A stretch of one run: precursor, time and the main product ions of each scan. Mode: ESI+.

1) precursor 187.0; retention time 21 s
87.9[8%] / 96.7[16%] / 114.8[28%] / 124.8[29%] / 142.9[30%] / 145.8[100%] / 164.0[6%] / 169.1[11%] / 187.0[6%]

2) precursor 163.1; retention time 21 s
72.9[17%] / 87.2[5%] / 88.9[20%] / 90.9[41%] / 99.0[6%] / 101.1[11%] / 107.0[59%] / 117.0[35%] / 119.1[6%] / 119.8[13%] / 120.9[100%] / 121.8[65%] / 135.1[39%] / 139.0[5%] / 140.0[7%] / 141.2[6%] / 142.6[5%] / 145.0[25%] / 152.0[7%] / 163.1[45%]

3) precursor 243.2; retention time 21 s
198.2[100%] / 201.2[4%] / 202.0[17%] / 225.0[36%] / 243.1[18%]

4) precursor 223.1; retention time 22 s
163.1[7%] / 177.0[100%] / 182.0[7%] / 205.1[17%] / 207.2[11%]

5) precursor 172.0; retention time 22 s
71.9[17%] / 88.9[100%] / 89.9[10%] / 115.9[7%] / 125.9[44%] / 130.0[6%] / 131.0[15%] / 153.0[5%] / 154.0[9%] / 155.0[16%] / 172.1[20%]

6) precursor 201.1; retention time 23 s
101.0[4%] / 111.0[11%] / 114.2[5%] / 129.0[53%] / 154.9[6%] / 158.9[14%] / 159.9[52%] / 173.2[5%] / 183.0[100%] / 201.1[8%]

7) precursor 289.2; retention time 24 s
106.2[7%] / 145.0[21%] / 156.8[7%] / 213.2[5%] / 218.0[6%] / 225.1[17%] / 227.7[12%] / 233.3[5%] / 243.0[28%] / 245.0[14%] / 245.9[26%] / 247.7[100%] / 251.1[6%] / 253.1[6%] / 265.9[9%] / 271.0[67%] / 289.2[31%]

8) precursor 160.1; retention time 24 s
71.8[8%] / 74.8[8%] / 96.8[8%] / 97.9[16%] / 100.8[6%] / 113.0[6%] / 114.1[31%] / 115.0[9%] / 115.9[58%] / 119.0[27%] / 124.9[15%] / 128.1[8%] / 131.9[40%] / 139.0[22%] / 139.6[13%] / 141.9[100%] / 143.1[20%] / 156.5[18%] / 160.2[42%]

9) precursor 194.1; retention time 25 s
135.0[20%] / 151.9[4%] / 152.8[100%] / 166.0[10%] / 170.8[7%] / 176.0[5%] / 176.9[5%] / 194.1[10%]

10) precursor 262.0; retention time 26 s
134.9[4%] / 155.2[6%] / 167.9[13%] / 201.0[14%] / 203.1[7%] / 206.2[5%] / 206.8[15%] / 216.0[6%] / 217.2[29%] / 217.8[6%] / 220.1[10%] / 220.9[100%] / 229.0[8%] / 243.1[23%] / 244.3[12%] / 245.0[5%] / 262.1[50%]

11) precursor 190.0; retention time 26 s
129.0[5%] / 129.9[11%] / 139.1[7%] / 143.7[9%] / 144.9[16%] / 146.1[12%] / 147.8[5%] / 149.0[100%] / 150.2[5%] / 155.2[4%] / 161.0[6%] / 161.7[6%] / 162.2[6%] / 169.0[9%] / 169.5[7%] / 171.1[10%] / 172.2[21%] / 173.2[17%] / 190.0[7%]

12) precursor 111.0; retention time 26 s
89.8[100%] / 90.4[78%] / 99.0[51%]

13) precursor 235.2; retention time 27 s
174.4[5%] / 179.1[100%] / 188.9[8%] / 192.9[18%] / 194.0[46%] / 207.0[9%] / 217.2[17%] / 235.2[13%]

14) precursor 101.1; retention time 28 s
58.9[23%] / 59.9[100%] / 72.9[19%] / 73.8[15%] / 82.9[55%] / 83.9[15%]

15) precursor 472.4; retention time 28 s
286.8[5%] / 340.8[24%] / 344.9[12%] / 346.7[28%] / 359.0[20%] / 414.0[16%] / 427.3[40%] / 427.9[43%] / 435.8[100%] / 436.8[15%] / 448.5[68%] / 453.1[6%] / 454.1[12%]

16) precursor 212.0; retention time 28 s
85.9[13%] / 87.8[7%] / 96.6[18%] / 107.0[12%] / 109.0[7%] / 125.9[6%] / 129.2[11%] / 130.0[17%] / 132.9[7%] / 150.1[6%] / 152.0[9%] / 156.1[6%] / 160.3[9%] / 165.2[26%] / 165.9[11%] / 167.0[10%] / 169.0[6%] / 170.0[43%] / 170.9[100%] / 176.2[23%] / 183.3[19%] / 183.9[10%] / 191.4[14%] / 193.0[8%] / 194.1[58%] / 195.2[12%] / 196.4[10%] / 212.1[64%]

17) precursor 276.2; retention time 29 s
107.0[6%] / 156.9[6%] / 191.9[5%] / 194.5[7%] / 195.1[7%] / 200.3[6%] / 203.8[5%] / 216.2[14%] / 218.2[9%] / 229.8[8%] / 230.7[5%] / 232.7[9%] / 233.9[5%] / 234.8[100%] / 248.2[6%] / 249.0[12%] / 252.3[16%] / 253.2[5%] / 259.2[4%] / 276.3[8%]

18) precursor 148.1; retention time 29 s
54.8[5%] / 61.0[6%] / 102.2[11%] / 103.0[10%] / 104.4[13%] / 118.4[5%] / 120.0[20%] / 126.9[18%] / 127.5[43%] / 129.8[100%] / 131.0[11%] / 139.2[10%] / 148.0[24%]

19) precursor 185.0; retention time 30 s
125.2[5%] / 139.0[7%] / 140.1[6%] / 141.0[37%] / 143.0[5%] / 143.9[100%] / 149.0[19%] / 167.1[60%] / 168.1[16%]

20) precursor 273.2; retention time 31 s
127.2[6%] / 129.0[6%] / 133.0[14%] / 139.1[13%] / 149.0[9%] / 159.1[10%] / 167.1[29%] / 173.2[7%] / 175.1[12%] / 189.0[7%] / 195.1[10%] / 198.9[6%] / 201.1[11%] / 205.2[6%] / 213.1[30%] / 215.1[9%] / 216.9[19%] / 218.4[10%] / 221.1[6%] / 227.3[19%] / 231.3[22%] / 232.0[10%] / 241.1[34%] / 245.3[8%] / 255.1[100%] / 256.1[9%] / 267.5[8%] / 272.9[10%]

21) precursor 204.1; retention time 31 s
84.0[4%] / 122.0[5%] / 125.9[29%] / 140.2[8%] / 140.9[4%] / 143.0[25%] / 143.9[100%] / 157.8[13%] / 161.9[49%] / 163.0[17%] / 168.0[21%] / 172.0[12%] / 177.2[9%] / 180.1[6%] / 186.0[56%] / 187.0[23%] / 187.5[5%] / 191.9[6%] / 204.1[25%]

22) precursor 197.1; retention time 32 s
95.0[5%] / 107.1[4%] / 123.1[4%] / 132.9[5%] / 135.0[31%] / 141.0[7%] / 151.0[6%] / 155.0[10%] / 155.8[18%] / 161.0[8%] / 169.0[5%] / 177.1[5%] / 179.0[100%] / 180.1[6%] / 197.1[4%]

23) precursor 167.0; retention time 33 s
111.0[22%] / 125.9[100%] / 140.0[4%] / 149.0[11%] / 150.0[4%]

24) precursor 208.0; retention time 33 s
147.0[6%] / 149.1[14%] / 149.9[12%] / 152.0[6%] / 162.0[5%] / 163.1[13%] / 164.0[9%] / 165.1[4%] / 165.8[14%] / 166.9[100%] / 172.2[9%] / 173.0[7%] / 180.1[5%] / 181.0[17%] / 184.9[19%] / 190.1[34%] / 191.1[17%] / 208.2[17%]

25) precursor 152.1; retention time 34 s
82.7[5%] / 87.7[4%] / 89.0[8%] / 90.0[6%] / 96.0[9%] / 97.0[4%] / 99.2[7%] / 106.9[7%] / 107.8[53%] / 109.0[15%] / 109.9[25%] / 111.0[31%] / 112.0[8%] / 123.3[6%] / 124.1[12%] / 131.1[19%] / 131.6[22%] / 133.9[46%] / 135.0[100%] / 140.0[10%] / 143.1[7%] / 152.0[66%]

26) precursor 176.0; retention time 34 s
118.0[12%] / 129.9[57%] / 131.1[5%] / 134.0[12%] / 134.9[7%] / 147.2[6%] / 148.1[21%] / 155.0[7%] / 157.1[8%] / 158.0[100%] / 159.0[25%] / 176.0[5%]

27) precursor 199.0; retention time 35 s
66.9[8%] / 68.9[28%] / 71.0[11%] / 72.0[17%] / 78.9[8%] / 80.9[35%] / 82.0[7%] / 82.9[55%] / 85.9[18%] / 93.0[30%] / 95.0[29%] / 97.0[68%] / 98.0[10%] / 99.9[26%] / 106.9[32%] / 109.0[7%] / 111.0[34%] / 114.0[19%] / 121.0[24%] / 125.0[16%] / 128.2[17%] / 135.0[9%] / 157.0[8%] / 157.9[78%] / 163.1[18%] / 180.2[7%] / 181.0[35%] / 199.2[100%]

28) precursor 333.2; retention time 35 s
135.1[6%] / 147.0[5%] / 149.2[6%] / 151.1[6%] / 171.0[4%] / 177.0[5%] / 203.0[4%] / 205.1[5%] / 215.4[5%] / 217.0[4%] / 269.2[22%] / 273.2[11%] / 279.2[10%] / 287.1[7%] / 291.6[5%] / 297.1[42%] / 315.1[100%] / 333.2[8%]

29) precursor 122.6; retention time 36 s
78.9[19%] / 80.9[34%] / 81.8[47%] / 85.9[5%] / 87.9[25%] / 95.0[48%] / 101.4[92%] / 102.0[56%] / 104.0[100%] / 105.0[57%] / 122.9[7%]

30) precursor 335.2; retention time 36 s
149.0[47%] / 172.9[10%] / 181.0[5%] / 184.6[9%] / 190.9[8%] / 199.0[7%] / 203.2[10%] / 204.9[5%] / 216.6[6%] / 217.2[8%] / 223.0[42%] / 235.3[8%] / 245.0[21%] / 250.0[10%] / 251.1[5%] / 253.1[23%] / 263.3[11%] / 263.9[8%] / 274.3[9%] / 275.0[12%] / 276.9[9%] / 281.1[14%] / 291.0[7%] / 293.1[36%] / 294.0[21%] / 299.3[54%] / 307.0[8%] / 317.3[100%]

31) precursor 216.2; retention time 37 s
101.9[14%] / 156.0[6%] / 159.9[4%] / 169.9[11%] / 171.0[14%] / 173.0[5%] / 174.9[100%] / 180.1[5%] / 181.1[7%] / 184.1[7%] / 198.0[59%] / 199.0[37%] / 216.2[20%]

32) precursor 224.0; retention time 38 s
140.2[4%] / 163.1[6%] / 165.1[36%] / 168.0[5%] / 177.0[37%] / 178.0[26%] / 179.1[5%] / 181.0[4%] / 182.9[100%] / 195.0[8%] / 205.1[8%] / 205.9[22%] / 207.0[18%] / 208.2[9%] / 224.0[12%]

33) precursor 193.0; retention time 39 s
119.0[7%] / 151.9[100%] / 174.1[19%] / 175.0[16%]

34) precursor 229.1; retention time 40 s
128.9[28%] / 141.0[6%] / 146.9[29%] / 151.0[4%] / 182.9[7%] / 187.0[9%] / 188.0[14%] / 193.1[11%] / 211.0[100%] / 211.9[6%] / 229.3[9%]

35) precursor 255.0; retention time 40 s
87.8[62%] / 95.1[6%] / 121.0[6%] / 130.1[24%] / 153.1[10%] / 156.1[6%] / 163.0[6%] / 169.1[6%] / 171.0[7%] / 175.2[12%] / 177.1[10%] / 191.1[9%] / 195.3[10%] / 197.2[12%] / 198.1[13%] / 201.1[10%] / 205.2[7%] / 209.1[12%] / 210.1[13%] / 210.9[27%] / 213.0[18%] / 213.9[31%] / 217.0[6%] / 219.1[12%] / 223.2[7%] / 226.7[9%] / 236.1[21%] / 237.0[100%]

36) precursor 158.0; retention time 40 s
102.0[13%] / 106.9[24%] / 116.8[100%] / 140.0[6%] / 158.0[45%]

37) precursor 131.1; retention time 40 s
70.0[6%] / 84.9[73%] / 85.9[23%] / 86.9[12%] / 88.0[5%] / 89.9[100%] / 99.0[4%] / 101.1[5%] / 103.1[5%] / 110.1[21%] / 112.9[72%] / 113.9[89%] / 118.8[6%] / 131.1[32%]

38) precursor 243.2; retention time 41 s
126.9[14%] / 164.1[4%] / 179.1[4%] / 197.0[7%] / 198.1[100%] / 200.1[7%] / 202.1[8%] / 207.1[4%] / 211.3[4%] / 225.1[60%] / 243.2[8%]

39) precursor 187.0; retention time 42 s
87.9[8%] / 96.9[18%] / 115.0[29%] / 124.8[31%] / 125.9[4%] / 130.0[7%] / 141.9[7%] / 142.8[39%] / 144.9[7%] / 145.8[100%] / 155.0[11%] / 159.2[5%] / 163.9[6%] / 166.0[4%] / 168.9[43%] / 170.1[4%] / 187.1[4%]

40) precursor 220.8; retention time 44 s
161.1[8%] / 164.1[5%] / 174.9[8%] / 177.1[8%] / 178.1[4%] / 179.1[13%] / 179.9[5%] / 185.2[6%] / 191.2[4%] / 193.2[8%] / 202.1[11%] / 203.0[100%] / 204.0[6%] / 220.6[6%] / 221.1[7%]

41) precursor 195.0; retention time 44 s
88.9[9%] / 133.1[10%] / 134.9[21%] / 138.1[5%] / 149.1[4%] / 153.0[8%] / 153.9[100%] / 159.1[4%] / 166.1[11%] / 167.1[4%] / 176.1[5%] / 177.0[23%] / 195.0[8%]

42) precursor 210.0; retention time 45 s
71.9[7%] / 117.0[5%] / 121.0[5%] / 126.0[9%] / 127.1[23%] / 137.0[7%] / 139.1[5%] / 145.2[5%] / 150.0[12%] / 153.0[12%] / 154.2[33%] / 164.1[8%] / 165.0[33%] / 167.2[17%] / 168.0[9%] / 169.0[100%] / 173.4[12%] / 173.9[25%] / 180.9[10%] / 182.2[12%] / 183.5[8%] / 188.0[10%] / 191.2[36%] / 192.1[33%] / 193.0[43%] / 194.2[35%] / 195.9[10%] / 210.1[23%]

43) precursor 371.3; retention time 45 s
111.1[14%] / 129.0[37%] / 147.0[55%] / 202.0[6%] / 226.2[4%] / 241.1[31%] / 259.0[100%] / 279.2[12%] / 283.0[5%] / 303.4[11%] / 311.1[6%] / 316.7[5%] / 323.1[6%] / 325.0[6%] / 329.0[13%] / 329.9[13%] / 336.2[5%] / 339.3[11%] / 343.1[5%] / 353.1[24%] / 354.1[9%]

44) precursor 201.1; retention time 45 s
58.9[5%] / 111.0[11%] / 114.0[5%] / 128.8[57%] / 145.1[5%] / 153.0[5%] / 155.1[13%] / 156.1[11%] / 157.0[7%] / 158.1[5%] / 159.0[9%] / 159.9[40%] / 169.1[6%] / 183.0[100%] / 183.9[14%] / 200.9[11%]

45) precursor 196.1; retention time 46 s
95.0[6%] / 132.9[5%] / 138.1[6%] / 149.0[6%] / 149.9[23%] / 152.0[5%] / 153.1[12%] / 154.1[8%] / 154.8[100%] / 160.9[26%] / 165.9[5%] / 167.9[10%] / 169.1[5%] / 178.1[52%] / 179.0[21%] / 196.1[15%]

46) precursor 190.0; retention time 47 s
93.1[5%] / 106.7[5%] / 144.0[20%] / 144.9[9%] / 148.9[100%] / 152.0[11%] / 155.2[4%] / 162.1[13%] / 166.9[10%] / 169.2[18%] / 171.1[20%] / 172.1[41%] / 173.0[49%] / 177.8[7%] / 190.0[11%]

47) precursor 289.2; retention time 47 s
109.1[14%] / 125.0[7%] / 145.0[19%] / 173.1[7%] / 177.2[5%] / 190.9[8%] / 201.1[5%] / 210.1[5%] / 212.0[4%] / 216.1[9%] / 220.7[11%] / 229.2[9%] / 231.0[10%] / 233.2[11%] / 242.9[17%] / 245.0[5%] / 246.2[12%] / 247.1[10%] / 247.7[100%] / 248.8[12%] / 253.1[8%] / 265.6[11%] / 270.9[63%] / 271.4[18%] / 281.1[6%]

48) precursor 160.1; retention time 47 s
59.2[9%] / 81.9[10%] / 83.0[7%] / 85.1[6%] / 87.0[7%] / 96.9[31%] / 98.0[19%] / 100.0[12%] / 102.0[6%] / 112.0[6%] / 113.1[8%] / 113.9[48%] / 115.1[16%] / 115.9[21%] / 118.0[10%] / 118.9[47%] / 125.2[5%] / 128.2[10%] / 130.1[19%] / 139.5[23%] / 140.0[5%] / 141.9[100%] / 143.1[6%] / 160.1[73%]

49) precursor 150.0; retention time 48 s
105.9[9%] / 129.4[100%] / 131.9[31%] / 138.2[34%] / 150.0[10%]

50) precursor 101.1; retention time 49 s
55.9[4%] / 58.9[41%] / 59.8[100%] / 73.9[13%] / 82.9[29%] / 84.0[7%]

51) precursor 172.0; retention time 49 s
72.0[15%] / 88.9[100%] / 90.0[11%] / 116.0[5%] / 125.8[51%] / 154.0[9%] / 155.0[16%] / 172.1[11%]

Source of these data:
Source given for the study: sea water
Acquired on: TSQ Vantage (Thermo Scientific)
Material: surface seawater
Setting: coastal bay, surface water
Method: reverse phase LC, TSQ Vantage SRM, ESI
Data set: MetaboLights MTBLS293 - GNPS Metabolites from surface seawater collected in Narragansett Bay
Repository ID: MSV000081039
